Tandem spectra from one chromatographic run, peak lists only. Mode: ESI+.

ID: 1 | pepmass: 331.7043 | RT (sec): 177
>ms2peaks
> 89.060 (1000)
> 133.086 (701)
> 186.114 (472)
> 187.131 (220)
> 204.118 (83)
> 220.158 (295)
> 222.139 (303)
> 226.026 (366)
> 244.092 (386)
> 248.150 (461)
> 249.155 (311)
> 258.075 (299)
> 279.785 (217)
> 292.181 (736)
> 292.798 (161)
> 293.181 (252)
> 296.147 (291)
> 298.060 (177)
> 308.217 (339)
> 316.157 (154)
> 316.697 (130)
$$$$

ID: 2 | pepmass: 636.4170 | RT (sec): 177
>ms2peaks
> 89.059 (20)
> 133.085 (107)
> 147.074 (16)
> 164.109 (29)
> 177.114 (38)
> 211.132 (16)
> 265.163 (18)
> 266.170 (19)
> 307.200 (24)
> 310.202 (18)
> 394.242 (19)
> 439.268 (26)
> 542.338 (16)
> 543.491 (19)
> 585.890 (16)
> 591.350 (124)
> 592.366 (37)
> 616.332 (19)
> 618.365 (46)
> 619.382 (16)
> 619.410 (19)
> 636.416 (1000)
$$$$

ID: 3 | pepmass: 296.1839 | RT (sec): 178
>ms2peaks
> 89.062 (513)
> 133.088 (933)
> 133.141 (125)
> 133.852 (46)
> 162.975 (208)
> 177.114 (1000)
> 178.078 (438)
> 235.136 (154)
> 250.092 (71)
> 251.191 (283)
> 265.245 (283)
> 269.919 (392)
> 277.020 (383)
$$$$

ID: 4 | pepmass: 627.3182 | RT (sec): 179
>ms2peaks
> 197.129 (23)
> 229.120 (27)
> 235.122 (31)
> 237.147 (39)
> 256.073 (42)
> 303.196 (41)
> 329.157 (39)
> 399.218 (24)
> 442.172 (23)
> 487.163 (31)
> 500.335 (31)
> 506.948 (30)
> 519.093 (32)
> 568.551 (28)
> 569.313 (243)
> 570.312 (29)
> 570.344 (29)
> 591.008 (31)
> 591.199 (39)
> 624.374 (112)
> 625.378 (37)
> 627.320 (1000)
$$$$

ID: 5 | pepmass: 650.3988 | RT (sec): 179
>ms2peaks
> 231.044 (211)
> 235.112 (111)
> 306.191 (109)
> 309.202 (90)
> 320.868 (122)
> 331.038 (81)
> 350.221 (209)
> 407.060 (64)
> 427.927 (109)
> 436.029 (92)
> 460.117 (40)
> 489.220 (132)
> 528.135 (122)
> 530.308 (113)
> 535.089 (136)
> 564.916 (143)
> 567.208 (113)
> 589.603 (70)
> 629.302 (111)
> 632.347 (160)
> 648.391 (111)
> 650.397 (1000)
$$$$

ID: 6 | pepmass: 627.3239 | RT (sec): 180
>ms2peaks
> 151.073 (99)
> 173.082 (162)
> 241.058 (83)
> 301.964 (119)
> 355.701 (192)
> 378.242 (101)
> 401.888 (156)
> 413.389 (144)
> 458.113 (89)
> 459.020 (60)
> 486.982 (106)
> 497.702 (71)
> 526.880 (106)
> 538.902 (103)
> 570.323 (75)
> 572.112 (116)
> 575.087 (122)
> 586.889 (122)
> 624.289 (127)
> 624.382 (84)
> 625.345 (161)
> 627.323 (1000)
$$$$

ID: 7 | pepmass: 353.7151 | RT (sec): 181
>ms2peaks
> 116.068 (392)
> 133.086 (433)
> 186.111 (255)
> 191.105 (270)
> 195.130 (357)
> 202.106 (300)
> 205.121 (308)
> 212.154 (327)
> 233.132 (319)
> 239.128 (300)
> 246.143 (376)
> 248.152 (323)
> 264.179 (525)
> 269.125 (236)
> 274.161 (240)
> 292.172 (1000)
> 292.198 (494)
> 306.181 (232)
> 308.204 (228)
> 329.177 (338)
> 336.202 (270)
> 337.202 (471)
$$$$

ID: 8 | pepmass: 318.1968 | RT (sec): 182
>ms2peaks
> 89.061 (878)
> 133.091 (1000)
> 155.097 (430)
> 172.115 (278)
> 177.111 (426)
> 178.112 (240)
> 193.047 (179)
> 195.057 (278)
> 209.021 (270)
> 221.137 (190)
> 238.933 (243)
> 278.794 (167)
> 299.052 (217)
> 314.112 (262)
$$$$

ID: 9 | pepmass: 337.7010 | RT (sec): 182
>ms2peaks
> 131.071 (318)
> 133.088 (1000)
> 154.002 (259)
> 173.077 (259)
> 189.045 (367)
> 219.977 (84)
> 232.140 (245)
> 233.070 (178)
> 279.188 (234)
> 318.696 (294)
> 319.690 (283)
> 321.173 (283)
> 329.200 (395)
> 332.994 (112)
$$$$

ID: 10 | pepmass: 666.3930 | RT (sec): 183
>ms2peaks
> 103.039 (109)
> 131.066 (46)
> 133.083 (109)
> 135.116 (49)
> 177.108 (63)
> 191.095 (62)
> 280.117 (51)
> 288.936 (42)
> 289.953 (36)
> 290.933 (57)
> 351.960 (58)
> 539.987 (72)
> 583.057 (38)
> 584.409 (46)
> 587.334 (42)
> 622.031 (552)
> 623.049 (108)
> 625.038 (46)
> 649.366 (152)
> 650.338 (60)
> 650.379 (52)
> 666.393 (1000)
$$$$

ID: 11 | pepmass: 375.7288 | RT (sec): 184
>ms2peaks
> 87.044 (458)
> 133.089 (387)
> 142.085 (365)
> 176.123 (354)
> 204.122 (177)
> 248.112 (276)
> 256.893 (403)
> 290.167 (464)
> 306.192 (321)
> 309.963 (326)
> 336.201 (1000)
> 344.722 (442)
> 350.205 (409)
> 360.194 (365)
> 373.214 (221)
$$$$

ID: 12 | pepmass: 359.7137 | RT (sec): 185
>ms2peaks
> 89.059 (152)
> 109.076 (97)
> 133.087 (1000)
> 166.096 (176)
> 177.112 (191)
> 188.105 (298)
> 192.992 (104)
> 221.137 (72)
> 228.979 (101)
> 262.169 (359)
> 277.096 (79)
> 295.158 (136)
> 307.177 (78)
> 310.191 (97)
> 315.660 (127)
> 325.059 (110)
> 340.709 (107)
> 341.218 (83)
> 342.256 (81)
> 351.204 (951)
> 351.710 (204)
> 353.207 (88)
$$$$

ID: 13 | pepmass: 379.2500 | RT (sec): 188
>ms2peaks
> 89.058 (618)
> 124.037 (179)
> 133.084 (580)
> 134.092 (202)
> 144.061 (202)
> 151.089 (152)
> 177.109 (458)
> 210.110 (222)
> 211.100 (152)
> 218.095 (198)
> 221.143 (270)
> 232.134 (207)
> 243.145 (194)
> 254.144 (173)
> 298.168 (221)
> 362.219 (1000)
> 362.722 (530)
> 363.232 (306)
> 370.735 (299)
> 371.247 (163)
> 373.211 (576)
> 373.720 (243)
$$$$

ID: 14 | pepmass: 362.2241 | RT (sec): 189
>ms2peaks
> 89.060 (1000)
> 95.083 (106)
> 102.062 (145)
> 124.081 (130)
> 133.087 (940)
> 142.086 (115)
> 149.011 (91)
> 167.104 (155)
> 175.103 (118)
> 177.113 (346)
> 193.049 (302)
> 195.053 (98)
> 195.117 (129)
> 196.908 (91)
> 203.135 (115)
> 221.138 (342)
> 257.092 (90)
> 270.177 (106)
> 296.191 (130)
> 301.114 (144)
> 322.677 (149)
> 322.989 (111)
$$$$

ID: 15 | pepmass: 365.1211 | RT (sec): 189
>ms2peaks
> 99.117 (173)
> 117.088 (166)
> 133.083 (198)
> 135.090 (92)
> 155.030 (94)
> 177.108 (113)
> 178.112 (142)
> 209.137 (183)
> 219.135 (92)
> 259.080 (120)
> 287.096 (79)
> 347.218 (83)
> 363.210 (126)
> 363.245 (83)
> 365.119 (1000)
$$$$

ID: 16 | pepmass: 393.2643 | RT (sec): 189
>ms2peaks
> 89.061 (1000)
> 133.087 (705)
> 151.095 (459)
> 154.084 (853)
> 163.984 (426)
> 167.031 (524)
> 168.091 (606)
> 173.022 (492)
> 175.093 (541)
> 195.116 (443)
> 213.087 (910)
> 226.100 (558)
> 259.815 (672)
> 265.984 (705)
> 272.128 (549)
> 273.125 (688)
> 280.972 (721)
> 291.069 (394)
> 309.204 (885)
> 327.200 (885)
> 373.242 (623)
> 384.749 (787)
$$$$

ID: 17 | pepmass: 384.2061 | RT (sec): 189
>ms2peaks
> 87.046 (191)
> 112.081 (176)
> 130.084 (152)
> 133.082 (339)
> 177.113 (382)
> 221.146 (120)
> 228.113 (176)
> 233.239 (69)
> 235.110 (69)
> 235.758 (62)
> 283.172 (157)
> 283.853 (131)
> 287.200 (127)
> 302.000 (99)
> 309.192 (172)
> 310.197 (73)
> 355.233 (116)
> 374.219 (180)
> 381.191 (165)
> 381.669 (135)
> 384.201 (1000)
$$$$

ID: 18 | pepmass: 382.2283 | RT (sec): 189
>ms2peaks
> 89.059 (192)
> 90.082 (126)
> 133.085 (162)
> 164.918 (160)
> 166.088 (229)
> 170.118 (133)
> 177.108 (249)
> 188.104 (311)
> 221.136 (128)
> 238.055 (135)
> 239.138 (165)
> 251.083 (272)
> 265.164 (174)
> 276.149 (295)
> 300.254 (197)
> 302.185 (167)
> 306.192 (201)
> 323.091 (130)
> 331.171 (149)
> 340.715 (222)
> 373.213 (1000)
> 373.712 (595)
$$$$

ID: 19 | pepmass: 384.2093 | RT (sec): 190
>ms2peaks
> 89.061 (418)
> 103.044 (1000)
> 133.087 (398)
> 177.112 (594)
> 178.991 (277)
> 189.106 (316)
> 191.084 (82)
> 221.140 (375)
> 255.087 (266)
> 264.098 (371)
> 265.161 (445)
> 283.181 (152)
> 285.183 (234)
> 287.809 (305)
> 314.162 (336)
> 321.180 (270)
> 336.769 (164)
> 365.211 (266)
> 373.721 (289)
> 377.715 (254)
> 381.956 (328)
> 382.239 (344)
$$$$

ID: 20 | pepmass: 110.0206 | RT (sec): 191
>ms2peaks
> 89.507 (945)
> 98.514 (1000)
> 110.021 (477)
$$$$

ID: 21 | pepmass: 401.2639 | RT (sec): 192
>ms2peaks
> 89.059 (553)
> 122.062 (124)
> 133.086 (1000)
> 166.092 (136)
> 177.115 (156)
> 188.101 (269)
> 199.127 (128)
> 210.116 (172)
> 219.159 (147)
> 221.141 (284)
> 224.875 (124)
> 243.156 (161)
> 249.165 (160)
> 265.164 (269)
> 276.158 (124)
> 383.268 (266)
> 384.231 (464)
> 384.735 (242)
> 390.727 (149)
> 392.745 (283)
> 393.244 (149)
> 395.229 (236)
$$$$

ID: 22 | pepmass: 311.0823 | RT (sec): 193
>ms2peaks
> 85.097 (63)
> 142.976 (53)
> 156.012 (21)
> 170.054 (293)
> 182.947 (29)
> 183.087 (73)
> 218.021 (437)
> 219.019 (41)
> 227.948 (45)
> 235.108 (21)
> 236.031 (115)
> 247.170 (107)
> 266.181 (39)
> 311.080 (1000)
$$$$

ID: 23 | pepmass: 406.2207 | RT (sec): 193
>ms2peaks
> 103.037 (264)
> 133.084 (610)
> 135.080 (216)
> 177.111 (630)
> 250.066 (209)
> 265.165 (247)
> 333.200 (192)
> 351.153 (195)
> 368.135 (171)
> 369.995 (209)
> 389.142 (188)
> 395.230 (301)
> 395.744 (267)
> 406.217 (1000)
$$$$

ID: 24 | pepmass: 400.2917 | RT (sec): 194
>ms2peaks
> 89.058 (117)
> 103.073 (168)
> 104.068 (159)
> 124.080 (174)
> 133.085 (276)
> 147.102 (395)
> 167.112 (245)
> 177.101 (262)
> 197.999 (168)
> 204.012 (161)
> 205.116 (178)
> 216.866 (170)
> 219.151 (139)
> 221.134 (141)
> 258.143 (178)
> 261.991 (137)
> 263.947 (157)
> 271.915 (123)
> 383.259 (1000)
> 384.287 (290)
> 389.043 (141)
> 400.292 (188)
$$$$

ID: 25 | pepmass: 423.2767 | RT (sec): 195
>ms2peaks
> 87.055 (136)
> 89.065 (183)
> 133.085 (1000)
> 147.000 (203)
> 177.111 (541)
> 178.115 (223)
> 207.055 (137)
> 219.121 (137)
> 221.132 (309)
> 233.069 (158)
> 257.884 (140)
> 265.161 (312)
> 283.179 (164)
> 327.194 (201)
> 329.678 (137)
> 384.230 (198)
> 384.741 (163)
> 406.245 (435)
> 406.760 (217)
> 414.751 (413)
> 415.754 (140)
> 417.238 (324)
$$$$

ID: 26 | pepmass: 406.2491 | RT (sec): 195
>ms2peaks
> 87.032 (123)
> 87.044 (134)
> 131.094 (120)
> 133.086 (1000)
> 134.090 (132)
> 135.095 (152)
> 155.104 (140)
> 157.117 (141)
> 177.117 (172)
> 193.050 (501)
> 200.894 (148)
> 221.138 (198)
> 224.061 (165)
> 237.072 (209)
> 265.174 (120)
> 299.126 (130)
> 309.192 (167)
> 317.954 (130)
> 343.013 (177)
> 399.751 (162)
> 404.248 (125)
> 406.245 (390)
$$$$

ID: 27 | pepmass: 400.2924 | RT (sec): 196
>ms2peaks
> 103.075 (336)
> 104.098 (143)
> 117.093 (266)
> 133.086 (471)
> 147.105 (432)
> 177.111 (146)
> 206.135 (286)
> 219.153 (208)
> 228.118 (138)
> 240.148 (159)
> 263.154 (224)
> 264.048 (185)
> 265.112 (167)
> 270.142 (245)
> 321.211 (240)
> 325.219 (169)
> 334.165 (227)
> 383.255 (1000)
> 384.143 (253)
> 384.264 (425)
> 398.260 (315)
> 400.287 (138)
$$$$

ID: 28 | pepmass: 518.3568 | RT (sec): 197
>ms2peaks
> 105.089 (502)
> 177.107 (335)
> 225.034 (343)
> 240.954 (261)
> 241.109 (302)
> 265.164 (396)
> 274.990 (245)
> 304.210 (286)
> 311.088 (371)
> 342.887 (245)
> 356.142 (355)
> 371.230 (310)
> 376.090 (257)
> 381.240 (323)
> 392.271 (290)
> 393.221 (326)
> 435.214 (282)
> 442.163 (310)
> 477.063 (331)
> 501.322 (943)
> 516.119 (347)
> 518.359 (1000)
$$$$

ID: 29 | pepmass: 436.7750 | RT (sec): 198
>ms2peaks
> 89.058 (401)
> 133.085 (1000)
> 177.112 (337)
> 190.116 (155)
> 199.125 (186)
> 203.122 (121)
> 208.133 (123)
> 210.111 (106)
> 212.125 (111)
> 221.134 (214)
> 231.101 (132)
> 232.132 (112)
> 263.152 (117)
> 266.177 (104)
> 340.200 (147)
> 362.716 (110)
> 392.156 (109)
> 421.190 (102)
> 428.258 (409)
> 428.768 (94)
> 435.219 (202)
> 436.771 (129)
$$$$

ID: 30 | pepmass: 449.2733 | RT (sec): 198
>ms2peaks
> 89.061 (192)
> 133.085 (86)
> 134.089 (59)
> 177.110 (105)
> 188.107 (75)
> 228.133 (83)
> 229.135 (70)
> 254.156 (74)
> 262.130 (73)
> 265.058 (82)
> 265.161 (83)
> 277.093 (83)
> 278.935 (84)
> 283.956 (59)
> 336.916 (65)
> 395.231 (80)
> 435.230 (61)
> 439.253 (129)
> 439.758 (248)
> 446.710 (65)
> 447.730 (132)
> 449.274 (1000)
$$$$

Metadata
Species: Homo sapiens
Mass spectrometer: maXis
Preparation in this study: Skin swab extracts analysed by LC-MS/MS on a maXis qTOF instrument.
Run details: material: skin swab extract
Study: skin swabs
